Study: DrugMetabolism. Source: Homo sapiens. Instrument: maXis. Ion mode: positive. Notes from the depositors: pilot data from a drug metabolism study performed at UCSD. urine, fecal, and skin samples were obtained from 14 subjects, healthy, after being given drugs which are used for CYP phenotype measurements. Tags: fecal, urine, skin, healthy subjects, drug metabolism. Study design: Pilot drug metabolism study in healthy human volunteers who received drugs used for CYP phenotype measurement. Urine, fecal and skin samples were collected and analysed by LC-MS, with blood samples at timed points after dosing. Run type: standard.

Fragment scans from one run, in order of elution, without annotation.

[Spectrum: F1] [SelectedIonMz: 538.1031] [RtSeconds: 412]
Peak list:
223.064   55%, 224.063   36%, 225.042   41%, 281.296   12%, 282.277   23%,
299.069   12%, 299.305   24%, 300.304   10%, 318.797   14%, 371.104   12%,
373.098   11%, 381.801   23%, 382.801   18%, 408.789   17%, 426.787   23%,
483.493   12%, 489.803   100%, 507.813   37%
END

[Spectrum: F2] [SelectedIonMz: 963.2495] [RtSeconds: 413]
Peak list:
167.053   34%, 225.045   31%, 239.094   86%, 299.061   100%, 300.059   22%,
301.059   30%, 355.070   88%, 356.072   44%, 359.027   53%, 360.026   22%,
415.031   31%, 416.041   19%, 429.088   79%, 430.090   43%, 431.086   23%,
503.105   67%, 504.107   49%, 505.104   25%
END

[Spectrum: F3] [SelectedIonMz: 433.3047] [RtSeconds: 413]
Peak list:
144.994   39%, 153.008   34%, 189.038   44%, 197.012   86%, 205.008   32%,
212.966   41%, 213.010   56%, 214.999   100%, 220.029   32%, 229.001   77%,
240.960   39%, 265.077   38%, 284.090   32%, 299.076   38%, 333.205   32%,
349.052   34%, 386.150   32%, 390.279   46%
END

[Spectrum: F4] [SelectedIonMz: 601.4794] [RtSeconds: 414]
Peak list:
124.081   5%, 194.992   4%, 197.008   12%, 198.988   2%, 210.988   4%,
213.006   5%, 213.970   3%, 214.985   11%, 229.006   12%, 229.997   3%,
230.981   3%, 231.014   3%, 267.092   5%, 271.133   2%, 281.107   7%,
284.092   3%, 451.288   2%, 601.486   100%
END

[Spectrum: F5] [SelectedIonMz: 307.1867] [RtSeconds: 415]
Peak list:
85.080   5%, 142.016   5%, 158.007   5%, 172.016   5%, 181.049   6%,
201.098   6%, 240.119   5%, 254.986   5%, 263.015   6%, 265.898   6%,
277.029   5%, 279.021   5%, 283.172   12%, 293.677   5%, 302.682   6%,
302.920   5%, 305.054   5%, 305.155   100%
END

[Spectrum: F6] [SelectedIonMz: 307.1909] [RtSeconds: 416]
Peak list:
85.095   5%, 139.998   6%, 155.038   5%, 156.016   5%, 157.012   4%,
159.016   6%, 173.021   6%, 189.129   5%, 199.066   4%, 235.974   4%,
248.997   7%, 250.128   5%, 265.060   6%, 272.970   6%, 277.022   7%,
282.895   10%, 285.041   5%, 305.159   100%
END

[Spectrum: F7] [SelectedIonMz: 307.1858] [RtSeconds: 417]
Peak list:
153.001   6%, 153.019   6%, 195.057   4%, 228.932   4%, 232.994   5%,
236.883   5%, 236.976   4%, 238.002   8%, 239.116   13%, 246.101   5%,
250.123   9%, 256.967   5%, 279.980   4%, 284.988   5%, 293.198   5%,
296.179   5%, 303.182   5%, 305.158   100%
END

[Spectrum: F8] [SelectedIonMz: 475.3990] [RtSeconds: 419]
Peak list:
137.005   13%, 141.159   3%, 153.004   12%, 155.017   11%, 169.084   4%,
171.013   27%, 172.011   4%, 202.065   5%, 223.113   21%, 239.120   6%,
280.112   4%, 291.101   4%, 391.310   9%, 392.311   4%, 407.296   5%,
460.822   6%, 473.344   3%, 475.399   100%
END

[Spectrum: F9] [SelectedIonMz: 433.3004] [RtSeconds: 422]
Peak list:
194.991   23%, 197.011   17%, 198.978   9%, 213.009   15%, 214.989   17%,
215.027   13%, 228.998   34%, 230.979   9%, 267.091   11%, 281.113   11%,
283.086   13%, 297.108   10%, 317.088   9%, 351.183   13%, 389.309   12%,
392.262   9%, 421.248   11%, 433.294   100%
END

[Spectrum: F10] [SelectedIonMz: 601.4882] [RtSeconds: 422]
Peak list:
164.988   3%, 178.995   3%, 182.997   3%, 194.993   4%, 197.008   10%,
198.987   8%, 213.007   9%, 216.992   4%, 229.005   9%, 247.008   10%,
267.084   6%, 281.106   6%, 287.211   3%, 299.040   3%, 436.284   5%,
538.489   3%, 557.035   3%, 601.486   100%
END

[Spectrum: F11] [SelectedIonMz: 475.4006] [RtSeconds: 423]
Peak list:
107.046   8%, 121.005   7%, 137.004   8%, 138.006   6%, 139.005   8%,
155.017   6%, 171.010   40%, 172.014   9%, 205.114   6%, 223.115   30%,
223.158   6%, 239.114   12%, 247.000   6%, 283.056   6%, 391.306   19%,
407.302   6%, 440.818   6%, 475.400   100%
END

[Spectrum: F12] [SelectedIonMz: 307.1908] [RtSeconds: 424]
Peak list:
97.095   5%, 121.031   5%, 164.117   5%, 202.062   7%, 212.869   5%,
223.105   6%, 228.090   5%, 238.013   5%, 239.110   6%, 266.920   5%,
282.899   5%, 283.892   6%, 293.681   6%, 295.180   6%, 298.882   6%,
302.683   6%, 305.157   100%, 305.683   7%
END

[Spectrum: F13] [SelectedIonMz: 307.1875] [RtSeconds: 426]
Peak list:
152.998   7%, 153.997   5%, 157.033   4%, 180.984   4%, 239.118   5%,
240.978   4%, 241.097   6%, 246.124   4%, 252.987   4%, 254.894   4%,
260.009   4%, 265.026   4%, 278.960   5%, 296.906   4%, 302.685   5%,
303.185   7%, 305.110   4%, 305.157   100%
END

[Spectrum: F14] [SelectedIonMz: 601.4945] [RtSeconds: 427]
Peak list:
164.982   33%, 178.997   28%, 197.007   63%, 198.008   27%, 210.988   20%,
213.005   71%, 214.986   45%, 217.007   21%, 229.004   75%, 233.000   20%,
247.008   47%, 267.089   34%, 281.076   33%, 281.105   100%, 282.100   20%,
435.288   29%, 512.295   26%, 558.038   23%
END

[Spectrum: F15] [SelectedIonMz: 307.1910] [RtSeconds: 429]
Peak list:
130.996   5%, 137.089   5%, 154.984   5%, 155.014   8%, 239.114   5%,
249.995   5%, 259.134   5%, 266.986   5%, 272.919   5%, 277.022   8%,
282.895   9%, 283.170   6%, 285.168   5%, 295.171   5%, 296.683   5%,
304.683   8%, 305.124   7%, 305.159   100%
END

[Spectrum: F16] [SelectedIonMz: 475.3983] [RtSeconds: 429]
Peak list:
121.008   7%, 137.006   13%, 153.001   14%, 155.017   19%, 157.022   5%,
171.012   19%, 172.011   9%, 189.046   6%, 223.119   11%, 224.121   7%,
239.125   9%, 248.137   6%, 297.208   5%, 391.310   18%, 392.315   7%,
393.310   6%, 427.821   8%, 475.397   100%
END

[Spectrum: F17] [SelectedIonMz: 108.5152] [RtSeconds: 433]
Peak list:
97.006   30%, 99.507   100%, 106.014   42%, 108.511   41%
END

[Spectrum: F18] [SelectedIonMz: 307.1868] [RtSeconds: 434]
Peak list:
85.096   9%, 87.041   5%, 97.061   4%, 130.998   5%, 134.057   6%,
161.978   7%, 195.069   6%, 220.081   5%, 242.975   5%, 250.991   8%,
254.963   5%, 258.972   6%, 263.004   5%, 296.181   5%, 300.908   7%,
301.912   4%, 305.155   100%, 305.680   9%
END

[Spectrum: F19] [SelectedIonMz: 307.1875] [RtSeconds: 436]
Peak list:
130.996   5%, 185.046   7%, 193.121   5%, 207.063   4%, 226.972   5%,
227.026   4%, 231.106   5%, 237.915   5%, 239.118   8%, 248.994   5%,
267.002   5%, 277.014   9%, 282.900   16%, 283.174   5%, 295.015   5%,
296.185   4%, 300.901   7%, 305.156   100%
END

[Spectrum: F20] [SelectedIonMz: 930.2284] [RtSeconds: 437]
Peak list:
223.062   26%, 299.061   37%, 301.060   25%, 355.069   100%, 356.071   47%,
357.067   76%, 359.027   25%, 371.102   73%, 372.103   66%, 373.100   93%,
374.101   24%, 429.090   29%, 431.090   37%, 432.087   26%, 445.121   47%,
446.120   37%, 447.118   46%, 930.219   90%
END

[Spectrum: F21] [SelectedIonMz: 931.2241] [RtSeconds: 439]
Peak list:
299.064   5%, 300.065   5%, 355.072   9%, 356.066   8%, 357.068   13%,
358.070   5%, 361.026   6%, 371.102   19%, 372.102   20%, 373.098   15%,
374.097   11%, 430.083   7%, 431.089   11%, 445.123   6%, 447.124   8%,
448.115   6%, 929.222   100%, 931.225   78%
END

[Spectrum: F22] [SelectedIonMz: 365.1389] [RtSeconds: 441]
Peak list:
115.960   27%, 193.026   40%, 243.099   100%, 248.011   53%, 254.127   33%,
302.812   30%, 311.133   35%, 325.227   40%, 326.403   52%, 335.667   43%,
346.279   38%, 347.260   38%, 353.834   40%
END

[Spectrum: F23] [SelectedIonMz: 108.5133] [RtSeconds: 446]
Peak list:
80.044   47%, 97.005   100%
END

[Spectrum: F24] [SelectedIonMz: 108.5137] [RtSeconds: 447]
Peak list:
97.005   100%, 99.986   19%, 106.011   31%
END

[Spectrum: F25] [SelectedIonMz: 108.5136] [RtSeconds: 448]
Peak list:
96.006   100%, 97.006   73%, 98.011   41%, 106.012   25%
END

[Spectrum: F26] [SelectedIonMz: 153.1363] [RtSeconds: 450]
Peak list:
94.061   1%, 112.082   1%, 113.088   1%, 115.959   2%, 133.974   1%,
134.103   2%, 153.135   100%
END

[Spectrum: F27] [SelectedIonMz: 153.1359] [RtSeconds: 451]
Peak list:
95.055   1%, 101.024   3%, 124.034   2%, 124.095   2%, 131.972   1%,
133.972   2%, 153.136   100%
END

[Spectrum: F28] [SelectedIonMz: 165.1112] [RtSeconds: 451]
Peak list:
83.052   9%, 102.968   7%, 114.965   5%, 118.963   6%, 123.083   15%,
124.083   41%, 125.070   8%, 125.103   8%, 136.081   5%, 139.095   4%,
142.963   10%, 143.992   5%, 146.945   5%, 147.090   6%, 148.086   38%,
149.079   16%, 162.011   8%, 165.111   100%
END

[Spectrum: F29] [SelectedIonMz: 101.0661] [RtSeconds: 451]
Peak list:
89.996   5%, 97.006   5%, 98.002   14%, 99.001   5%, 101.066   100%
END

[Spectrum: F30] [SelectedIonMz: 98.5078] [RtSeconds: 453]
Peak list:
86.954   11%, 86.998   100%, 87.095   10%, 90.924   6%, 90.946   8%,
96.006   86%, 97.006   7%
END

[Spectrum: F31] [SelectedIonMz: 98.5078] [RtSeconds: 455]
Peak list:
87.000   87%, 88.003   7%, 90.941   23%, 95.008   7%, 96.005   100%,
96.117   5%, 97.004   34%
END

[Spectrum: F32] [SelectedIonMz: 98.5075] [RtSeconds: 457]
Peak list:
86.999   100%, 90.940   5%, 96.006   53%, 97.005   33%
END
